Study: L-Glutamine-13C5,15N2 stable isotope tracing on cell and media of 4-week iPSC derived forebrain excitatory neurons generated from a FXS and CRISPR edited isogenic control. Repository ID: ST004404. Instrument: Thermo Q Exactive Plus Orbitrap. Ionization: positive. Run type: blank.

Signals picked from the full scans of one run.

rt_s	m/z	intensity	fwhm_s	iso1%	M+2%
471	166.086	9.1e5	42	-	-
471	122.081	8.0e5	17	-	-
471	279.115	5.8e5	16	-	-
471	220.557	4.9e5	11	-	-
471	204.087	4.2e5	31	-	-
471	279.122	3.7e5	14	-	-
471	175.119	2.9e5	24	-	-
471	306.062	2.3e5	14	-	-
471	246.058	2.0e5	23	-	-
473	244.085	8.2e5	20	-	-
473	385.150	6.1e5	28	-	-
473	290.075	4.3e5	16	-	-
473	184.046	3.6e5	16	-	-
473	107.061	3.3e5	57	-	-
473	503.192	3.2e5	21	-	-
473	653.243	2.3e5	8	-	-
473	89.080	2.3e5	51	-	-
473	146.980	1.9e5	21	-	-
474	178.059	9.7e5	10	-	-
474	297.057	8.9e5	11	-	-
474	111.069	8.3e5	13	-	-
474	282.087	4.8e5	8	-	-
474	200.044	2.7e5	10	-	-
474	212.090	2.4e5	8	-	-
474	267.579	2.0e5	11	-	-
475	258.110	9.7e5	11	-	-
475	81.045	6.1e5	16	-	-
475	549.209	3.4e5	8	-	-
475	151.039	3.2e5	7	-	-
475	251.120	3.0e5	17	-	-
477	297.091	9.9e5	11	-	-
477	112.087	8.2e5	13	-	-
477	526.171	6.8e5	21	-	-
477	576.220	6.0e5	17	-	-
477	293.128	4.8e5	18	-	-
477	135.080	3.3e5	7	-	-
477	142.086	2.3e5	25	-	-
477	233.097	2.0e5	11	-	-
477	122.072	1.8e5	14	-	-
478	115.088	9.0e5	10	-	-
478	89.068	9.0e5	7	-	-
478	129.068	7.5e5	6	-	-
478	262.108	7.2e5	21	-	-
478	313.130	4.6e5	14	-	-
478	312.126	4.4e5	17	-	-
478	73.028	4.2e5	7	-	-
478	275.118	2.9e5	13	-	-
478	669.220	2.2e5	13	-	-
480	165.051	9.6e5	31	-	-
480	85.027	7.1e5	11	-	-
480	311.123	6.7e5	16	-	-
480	238.118	5.9e5	20	-	-
480	138.103	4.9e5	27	-	-
480	75.058	4.0e5	8	-	-
480	202.180	3.4e5	134	-	-
480	377.185	3.0e5	11	-	-
481	411.197	8.0e5	10	-	-
481	274.139	3.4e5	14	-	-
482	148.043	9.7e5	10	-	-
482	661.240	8.5e5	11	-	-
482	653.253	7.5e5	13	-	-
482	103.071	6.7e5	11	-	-
482	218.080	4.2e5	17	-	-
484	111.057	8.8e5	28	-	-
484	126.055	8.8e5	71	-	-
484	316.099	7.2e5	10	-	-
484	395.202	4.0e5	13	-	-
485	111.044	9.9e5	18	-	-
485	154.065	5.1e5	14	-	-
485	162.113	2.5e5	17	-	-
487	89.059	1.0e6	8	-	-
487	136.081	8.7e5	13	-	-
487	89.062	3.5e5	10	-	-
487	145.081	2.6e5	24	-	-
488	134.057	9.4e5	13	-	-
488	98.097	4.9e5	151	-	-
488	131.047	4.7e5	10	-	-
488	234.133	4.1e5	8	-	-
488	106.075	4.1e5	11	-	-
488	81.034	4.0e5	24	-	-
490	180.103	9.9e5	13	-	-
490	375.195	6.6e5	18	-	-
490	329.136	6.2e5	16	-	-
490	152.087	4.3e5	13	-	-
490	491.189	3.8e5	11	-	-
490	109.076	3.5e5	24	-	-
490	217.115	3.4e5	17	-	-
490	435.195	3.4e5	11	-	-
490	105.045	2.8e5	11	-	-
490	549.209	2.8e5	16	-	-
490	100.030	2.7e5	13	-	-
490	133.054	2.6e5	14	-	-
491	392.185	6.7e5	16	-	-
491	118.053	6.4e5	14	-	-
491	233.149	6.2e5	13	-	-
491	176.093	5.7e5	7	-	-
491	112.071	4.1e5	11	-	-
491	178.087	3.9e5	21	-	-
491	162.079	3.6e5	14	-	-
491	198.113	3.5e5	16	-	-
491	130.050	2.8e5	23	-	-
491	87.049	2.5e5	11	-	-
491	83.063	1.7e5	13	-	-
492	136.072	9.6e5	14	-	-
492	82.052	7.9e5	18	-	-
492	136.116	7.6e5	10	-	-
492	75.058	7.4e5	17	-	-
492	109.094	6.8e5	16	-	-
492	90.063	5.0e5	14	-	-
492	83.050	4.8e5	18	-	-
492	150.074	4.3e5	10	-	-
492	307.167	3.6e5	8	-	-
492	151.078	3.2e5	13	-	-
492	360.103	2.8e5	11	-	-
492	85.042	2.7e5	13	-	-
494	158.046	7.4e5	21	-	-
494	132.115	5.7e5	16	-	-
494	160.077	5.4e5	26	-	-
494	91.060	4.7e5	14	-	-
494	106.082	3.7e5	16	-	-
494	232.081	3.7e5	14	-	-
494	217.083	2.5e5	14	-	-
494	112.076	2.0e5	7	-	-
494	82.066	1.4e5	20	-	-
495	148.060	4.6e5	10	-	-
495	169.097	3.4e5	101	-	-
495	152.071	2.9e5	91	-	-
497	306.058	7.6e5	13	-	-
497	200.184	3.2e5	6	-	-
497	179.063	2.3e5	26	-	-
497	73.077	1.5e5	45	-	-
498	312.066	4.3e5	13	-	-
498	133.061	3.6e5	11	-	-
499	317.095	5.6e5	10	-	-
499	295.113	4.1e5	10	-	-
499	158.096	3.4e5	92	-	-
499	167.082	3.2e5	211	-	-
499	202.071	2.6e5	7	-	-
499	283.122	2.3e5	111	-	-
499	172.116	2.3e5	82	-	-
499	87.058	1.3e5	9	-	-
499	540.167	1.2e5	9	-	-
499	329.149	8.8e4	6	-	-
501	192.043	6.9e5	21	-	-
501	131.113	2.1e5	13	-	-
501	351.118	1.8e5	7	-	-
501	198.124	1.1e5	51	-	-
501	278.248	1.0e5	16	-	-
502	277.150	1.0e6	14	13	-
502	75.058	3.3e5	17	-	-
502	289.079	2.6e5	9	-	-
502	105.063	1.6e5	24	-	-
502	100.040	9.3e4	42	-	-
502	356.085	9.2e4	20	-	-
502	279.093	9.1e4	62	-	-
502	170.129	7.9e4	49	-	-
502	373.113	7.1e4	6	-	-
504	114.092	9.9e5	82	-	-
504	340.111	8.4e5	36	-	-
504	576.193	7.2e5	23	27	-
504	198.051	7.1e5	24	-	-
504	276.048	2.7e5	29	-	-
504	262.108	1.2e5	26	-	-
504	175.072	1.0e5	7	-	-
504	188.092	8.0e4	10	-	-
504	130.123	7.8e4	81	-	-
504	161.096	7.6e4	16	-	-
504	106.053	5.7e4	10	-	-
505	90.092	9.2e5	54	-	-
505	282.056	2.2e5	26	-	-
505	165.051	1.3e5	13	-	-
505	586.213	1.1e5	11	-	-
505	193.144	1.1e5	91	-	-
505	161.092	8.2e4	9	-	-
505	220.108	7.6e4	14	-	-
507	138.055	1.2e5	43	-	-
507	128.954	1.1e5	6	-	-
507	149.082	8.0e4	6	-	-
508	261.077	3.1e5	23	-	-
508	168.066	2.7e5	94	-	-
508	153.076	1.2e5	9	-	-
508	282.064	7.3e4	9	-	-
508	184.097	6.6e4	26	-	-
509	180.062	2.1e5	19	-	-
509	99.092	1.6e5	100	-	-
509	156.065	1.4e5	20	-	-
509	114.128	1.2e5	95	-	-
509	304.100	1.1e5	23	-	-
509	156.096	9.2e4	20	-	-
509	156.060	9.0e4	12	-	-
509	184.079	6.4e4	7	-	-
511	156.070	4.8e5	16	-	-
511	156.071	4.3e5	13	-	-
511	129.068	3.7e5	14	-	-
511	236.073	2.1e5	23	-	-
511	194.033	1.5e5	27	-	-
511	139.050	1.5e5	29	-	-
511	195.113	1.1e5	62	-	-
511	213.160	9.3e4	42	-	-
511	160.097	8.8e4	78	-	-
